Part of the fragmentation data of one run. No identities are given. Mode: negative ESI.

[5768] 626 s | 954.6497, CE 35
{"mz": [99.9921, 119.9481, 120.9696, 191.9930, 212.1472, 227.8537, 234.2013, 268.0179, 268.3358, 285.0036, 336.9545, 341.2582, 595.1274, 743.4924, 752.5914, 759.5244, 761.5004, 777.5459, 802.5769, 819.5818, 891.6341, 909.6464, 909.7393],
 "rel_int": [2, 3, 3, 4, 4, 4, 4, 4, 4, 4, 4, 4, 5, 5, 5, 7, 8, 50, 8, 27, 5, 100, 8]}

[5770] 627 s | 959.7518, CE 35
{"mz": [122.8344, 161.0107, 217.1861, 281.2470, 293.2108, 388.2099, 390.0913, 467.8214, 494.3112, 531.9442],
 "rel_int": [10, 8, 10, 100, 39, 12, 11, 12, 10, 10]}

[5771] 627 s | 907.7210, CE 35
{"mz": [108.9649, 119.1458, 120.0319, 123.9141, 198.2003, 204.1992, 246.7421, 374.3979, 862.6301],
 "rel_int": [37, 42, 41, 45, 60, 53, 61, 65, 100]}

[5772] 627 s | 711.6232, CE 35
{"mz": [94.9296, 95.9927, 97.0379, 114.0968, 131.0407, 221.2201, 228.1317, 380.7600, 558.1072, 605.4451],
 "rel_int": [83, 74, 80, 79, 72, 82, 80, 89, 86, 100]}

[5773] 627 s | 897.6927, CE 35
{"mz": [120.0270, 253.8462, 329.8443, 527.9157, 557.7904, 641.0580, 716.6765, 795.5418, 851.5768],
 "rel_int": [16, 23, 27, 26, 28, 25, 24, 26, 100]}

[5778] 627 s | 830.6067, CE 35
{"mz": [102.9609, 109.1422, 112.9849, 114.9536, 177.9185, 182.0746, 197.8150, 201.0835, 338.9583, 450.7671, 462.2120, 467.1570, 666.6749, 696.2740, 721.3932],
 "rel_int": [11, 12, 100, 14, 17, 18, 24, 18, 20, 19, 23, 20, 26, 21, 23]}

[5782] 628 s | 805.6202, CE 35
{"mz": [100.9329, 115.9199, 120.9235, 121.0258, 130.9829, 140.1805, 158.9745, 342.0228, 362.2814, 423.8898, 627.5166, 628.5206, 629.5208, 630.5207, 710.9940, 762.6174, 768.6317],
 "rel_int": [67, 38, 4, 3, 10, 3, 77, 5, 4, 5, 7, 43, 51, 94, 5, 100, 5]}

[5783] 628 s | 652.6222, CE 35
{"mz": [92.9696, 95.9338, 127.0141, 172.8373, 196.7912, 199.7701, 221.1895, 307.1703, 468.1606, 524.6935],
 "rel_int": [79, 82, 82, 89, 91, 83, 100, 81, 81, 90]}

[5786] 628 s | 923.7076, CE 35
{"mz": [103.8835, 116.0837, 120.8341, 122.8472, 143.0457, 167.1608, 181.9887, 357.7372, 500.1351, 743.6058, 745.6072, 877.7152],
 "rel_int": [17, 16, 20, 23, 19, 22, 25, 30, 28, 37, 100, 31]}

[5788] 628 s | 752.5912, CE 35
{"mz": [102.9561, 103.9304, 109.0051, 110.0440, 145.0076, 195.8490, 202.9951, 255.0755, 555.6657, 590.2527, 706.5019],
 "rel_int": [100, 20, 18, 25, 31, 32, 33, 33, 33, 37, 46]}

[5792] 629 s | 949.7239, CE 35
{"mz": [115.9923, 118.9937, 125.1369, 136.9278, 208.8044, 222.8985, 223.2425, 266.0774, 281.2463, 582.6251, 828.1630, 891.1862],
 "rel_int": [60, 50, 46, 52, 66, 64, 55, 64, 100, 88, 69, 78]}

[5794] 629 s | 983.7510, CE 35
{"mz": [108.1129, 138.0403, 161.9869, 207.1102, 211.8789, 228.9625, 255.0424, 257.7620, 396.2604, 461.8155, 530.7016, 595.7429, 786.0795, 936.8839, 937.6703, 968.9509],
 "rel_int": [24, 30, 26, 31, 34, 36, 37, 35, 34, 35, 42, 37, 40, 34, 100, 35]}

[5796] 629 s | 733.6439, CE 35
{"mz": [84.0083, 110.0756, 123.8504, 145.8208, 168.0708, 299.1996, 303.9969, 392.3871, 420.3445, 627.5182, 648.6301, 669.5657, 687.4314, 687.5755],
 "rel_int": [13, 7, 10, 11, 9, 13, 11, 22, 12, 99, 31, 18, 31, 100]}

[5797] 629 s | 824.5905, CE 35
{"mz": [113.1464, 118.9655, 123.8954, 146.9602, 156.1892, 174.9550, 180.1847, 188.8568, 253.8127, 286.0918, 720.9116, 762.5095, 778.5377],
 "rel_int": [5, 6, 4, 66, 6, 100, 5, 6, 7, 7, 8, 12, 59]}

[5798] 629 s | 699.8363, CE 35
{"mz": [157.6627, 158.6220, 173.4022, 173.4116, 245.3893, 633.8027, 652.4506],
 "rel_int": [14, 12, 100, 54, 12, 12, 11]}

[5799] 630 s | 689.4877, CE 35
{"mz": [114.0799, 169.8056, 417.2173, 463.2871, 552.3305, 553.3366, 628.2871, 643.3870, 648.8490],
 "rel_int": [29, 35, 33, 53, 44, 82, 33, 100, 36]}

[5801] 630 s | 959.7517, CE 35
{"mz": [105.0979, 107.9291, 108.0859, 109.9627, 112.9640, 118.8415, 147.0792, 215.7546, 258.0168, 279.2324, 281.2471, 283.2638, 293.2109, 446.0021, 446.4306, 688.0899, 691.9340, 945.8642],
 "rel_int": [7, 6, 6, 6, 7, 6, 8, 9, 10, 11, 100, 11, 45, 11, 11, 11, 12, 14]}

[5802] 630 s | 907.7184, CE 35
{"mz": [105.0667, 115.0601, 173.9666, 196.0862, 268.7086, 329.3195, 610.4451],
 "rel_int": [58, 60, 86, 69, 100, 90, 88]}

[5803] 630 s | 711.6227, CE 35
{"mz": [183.8699, 225.8766, 255.7438, 326.9374, 620.1572],
 "rel_int": [81, 90, 92, 93, 100]}

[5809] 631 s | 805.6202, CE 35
{"mz": [97.8756, 100.9329, 109.0337, 111.0581, 114.8783, 115.9200, 128.0196, 158.9745, 204.2276, 206.1481, 243.1135, 553.2288, 601.7083, 628.5209, 629.5200, 630.3185, 630.5218, 672.5275, 705.1663, 744.6095, 761.6138, 762.6177],
 "rel_int": [2, 35, 3, 3, 3, 31, 3, 57, 4, 5, 5, 6, 6, 36, 44, 9, 100, 6, 5, 9, 5, 96]}

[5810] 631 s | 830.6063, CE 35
{"mz": [112.9849, 117.0695, 154.1641, 158.9355, 180.9719, 223.2242, 254.2283, 294.6907, 447.9843, 497.5136],
 "rel_int": [100, 17, 24, 21, 21, 28, 25, 31, 26, 26]}

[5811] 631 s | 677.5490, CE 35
{"mz": [90.9029, 133.9814, 140.1073, 294.2010, 298.2938, 348.0509, 365.2462, 495.4933, 502.4157, 677.5490],
 "rel_int": [3, 3, 4, 3, 3, 3, 6, 4, 4, 100]}

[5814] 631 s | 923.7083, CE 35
{"mz": [97.9538, 110.9752, 175.9647, 187.9012, 481.4274, 744.6091, 745.6084, 852.1659, 877.7013],
 "rel_int": [19, 20, 30, 30, 37, 60, 100, 35, 57]}

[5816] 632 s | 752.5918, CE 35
{"mz": [95.9537, 102.9561, 105.0974, 114.8426, 163.8497, 171.0255, 171.9164, 185.8456, 252.3122, 296.0211, 336.0165, 450.3244, 543.3934, 636.8708, 706.4977],
 "rel_int": [41, 99, 55, 46, 71, 70, 65, 62, 85, 70, 74, 78, 86, 83, 100]}

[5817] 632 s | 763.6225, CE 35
{"mz": [112.9846, 609.5082, 627.5181, 699.5576, 701.5366, 717.5680],
 "rel_int": [2, 3, 100, 4, 8, 42]}

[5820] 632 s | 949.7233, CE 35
{"mz": [96.9193, 107.8572, 109.0858, 132.0169, 171.9512, 270.1477, 281.2478, 315.6788, 667.7378, 775.0685],
 "rel_int": [46, 69, 57, 67, 67, 74, 100, 90, 90, 93]}

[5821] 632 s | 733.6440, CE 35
{"mz": [84.0086, 93.9420, 107.8986, 117.9317, 119.0657, 213.9641, 444.8960, 500.4365, 627.5187, 687.5755],
 "rel_int": [8, 6, 7, 8, 8, 11, 12, 14, 100, 83]}

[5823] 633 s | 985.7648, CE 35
{"mz": [111.0619, 135.1568, 138.8356, 143.0470, 363.0804, 837.8398],
 "rel_int": [45, 55, 58, 67, 89, 100]}

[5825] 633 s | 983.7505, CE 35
{"mz": [136.0156, 199.8656, 358.9032, 422.3105, 552.8752, 610.9865, 709.5925, 772.7250, 787.0081, 850.8590, 937.6660],
 "rel_int": [44, 44, 51, 51, 59, 53, 54, 53, 54, 65, 100]}

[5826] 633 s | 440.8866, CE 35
{"mz": [146.9605, 174.9552, 217.8633, 269.8812, 271.1308, 304.9127, 378.4232],
 "rel_int": [32, 100, 4, 4, 4, 83, 4]}

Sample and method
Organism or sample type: Homo sapiens
Instrument: Obitrap ID-X Tribrid
Decomposition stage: Fresh
Material: tibial bone
Method: HILIC, negative ESI, metabolomics
Clinical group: deceased body donor
Time: 2-10 days (fresh, pre-placement)
Title: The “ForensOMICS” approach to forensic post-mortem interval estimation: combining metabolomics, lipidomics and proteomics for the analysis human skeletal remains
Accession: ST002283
